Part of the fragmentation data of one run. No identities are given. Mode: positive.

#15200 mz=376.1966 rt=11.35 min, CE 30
m/z|intensidade
103.9784|1000
173.1672|826
117.0604|818
97.7945|785

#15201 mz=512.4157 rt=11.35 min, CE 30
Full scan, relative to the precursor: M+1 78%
m/z|intensidade
133.0865|1000
89.0598|777
119.9324|613
217.7575|597

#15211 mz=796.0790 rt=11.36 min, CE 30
m/z|intensidade
184.0733|1000

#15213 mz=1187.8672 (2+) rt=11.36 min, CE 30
m/z|intensidade
184.0733|1000
623.5045|292
806.5677|288
784.5851|192
601.5191|127
747.4869|122
502.3300|108
785.5888|91
504.3438|82
1404.0057|79
748.5003|73
455.3715|66
425.1429|62
306.8521|60

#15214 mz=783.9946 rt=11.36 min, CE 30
m/z|intensidade
184.0733|1000

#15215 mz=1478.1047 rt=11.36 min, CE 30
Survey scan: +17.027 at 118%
m/z|intensidade
184.0733|1000
185.0762|157
580.9150|65
931.0735|63

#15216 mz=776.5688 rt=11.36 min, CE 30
m/z|intensidade
184.0735|1000
146.9819|254
623.5054|151
591.5143|128
603.5328|123
85.9384|103
342.8205|100

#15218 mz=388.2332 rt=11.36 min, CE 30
m/z|intensidade
235.3616|1000
77.1711|873
74.1635|866
123.1737|807

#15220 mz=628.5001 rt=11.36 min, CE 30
m/z|intensidade
133.0859|1000
196.1842|766
72.9192|672
112.0475|664

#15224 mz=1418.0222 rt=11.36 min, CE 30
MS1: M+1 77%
m/z|intensidade
549.4894|1000
587.5040|995
846.0391|238
217.9432|217
464.0786|208

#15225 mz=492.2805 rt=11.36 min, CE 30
m/z|intensidade
95.1683|1000
60.2540|910
62.1622|875
84.9169|850
163.7294|850
134.1505|765
83.9279|733

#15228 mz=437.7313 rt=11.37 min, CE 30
m/z|intensidade
293.4710|1000
172.7467|950
425.2049|860

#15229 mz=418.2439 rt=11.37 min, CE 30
m/z|intensidade
77.4939|1000
154.5542|874
398.7913|871
66.6264|773
117.8229|699

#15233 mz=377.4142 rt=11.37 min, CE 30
m/z|intensidade
313.5659|1000
153.3962|834
58.8605|789
63.1464|780
277.1113|728

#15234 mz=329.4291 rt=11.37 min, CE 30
m/z|intensidade
85.6445|1000
68.8285|924
225.8005|923
68.7169|903
216.2237|887

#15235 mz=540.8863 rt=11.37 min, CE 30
m/z|intensidade
89.0597|1000
133.0857|606
327.2036|536
157.8586|385

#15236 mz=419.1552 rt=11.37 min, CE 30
m/z|intensidade
255.5769|1000
207.7261|978
207.7509|871
60.8469|854
222.3697|853
82.2113|808

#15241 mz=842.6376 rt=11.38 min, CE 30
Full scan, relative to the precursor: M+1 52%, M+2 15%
m/z|intensidade
184.0732|1000
784.5847|77

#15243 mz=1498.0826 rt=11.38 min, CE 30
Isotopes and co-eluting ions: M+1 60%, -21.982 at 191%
m/z|intensidade
184.0731|1000
746.5644|110

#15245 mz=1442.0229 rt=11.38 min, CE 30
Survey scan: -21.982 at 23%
m/z|intensidade
612.5081|1000
549.4886|915
550.4962|676
611.5051|626
327.2900|357
171.8223|243
368.6586|241
774.2261|239

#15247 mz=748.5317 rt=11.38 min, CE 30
m/z|intensidade
184.0733|1000
185.0766|218
186.0776|70

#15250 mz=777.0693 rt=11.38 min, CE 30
m/z|intensidade
184.0732|1000
146.9819|285
603.5390|135
86.0964|132
504.3508|85
185.0755|72
422.4317|51

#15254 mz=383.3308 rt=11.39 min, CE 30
m/z|intensidade
383.3317|1000
77.8897|350
120.6161|335
51.1332|278
83.8661|258
90.7832|258

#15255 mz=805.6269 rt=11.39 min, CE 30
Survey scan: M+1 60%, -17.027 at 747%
m/z|intensidade
146.9816|1000
623.5011|933
184.0733|437
747.4933|393
601.5185|272
86.0963|267
623.3713|53
465.2392|46
95.0854|45
109.1015|43

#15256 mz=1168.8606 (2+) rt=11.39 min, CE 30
m/z|intensidade
184.0730|1000
806.5683|123
624.5027|116
504.3433|105
768.5422|103
185.0763|93
502.3334|91
1281.2917|82
1275.0541|80
306.8906|76
709.4880|73
623.4977|71
170.7304|69

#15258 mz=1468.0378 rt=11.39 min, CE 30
m/z|intensidade
184.0730|1000
637.5164|242
433.0583|141
997.2999|136
833.5989|131
935.9886|128
213.0679|123

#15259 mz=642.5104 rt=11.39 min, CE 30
m/z|intensidade
604.7252|1000
354.9717|873
146.7478|854
100.6624|815
419.2697|761
92.7870|746

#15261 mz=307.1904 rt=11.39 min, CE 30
m/z|intensidade
150.8183|1000
140.2681|998
111.7795|991
185.9888|976
70.3144|917

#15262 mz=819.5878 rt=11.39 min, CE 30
m/z|intensidade
184.0731|1000
146.9819|106
636.5050|90
86.0964|54

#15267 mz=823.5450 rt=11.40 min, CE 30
m/z|intensidade
184.0732|1000
185.0767|95

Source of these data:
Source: Caenorhabditis elegans
MS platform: Thermo Orbitrap ID-X Tribrid
Study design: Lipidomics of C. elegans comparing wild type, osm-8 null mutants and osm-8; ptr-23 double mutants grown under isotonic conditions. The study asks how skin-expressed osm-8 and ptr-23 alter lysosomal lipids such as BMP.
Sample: genotype: wild type; time: day 1 adult; medium: NGM plates with OP50, 51 mM NaCl; material: whole worms (day 1 adults); method: positive mode lipidomics, C18
Title: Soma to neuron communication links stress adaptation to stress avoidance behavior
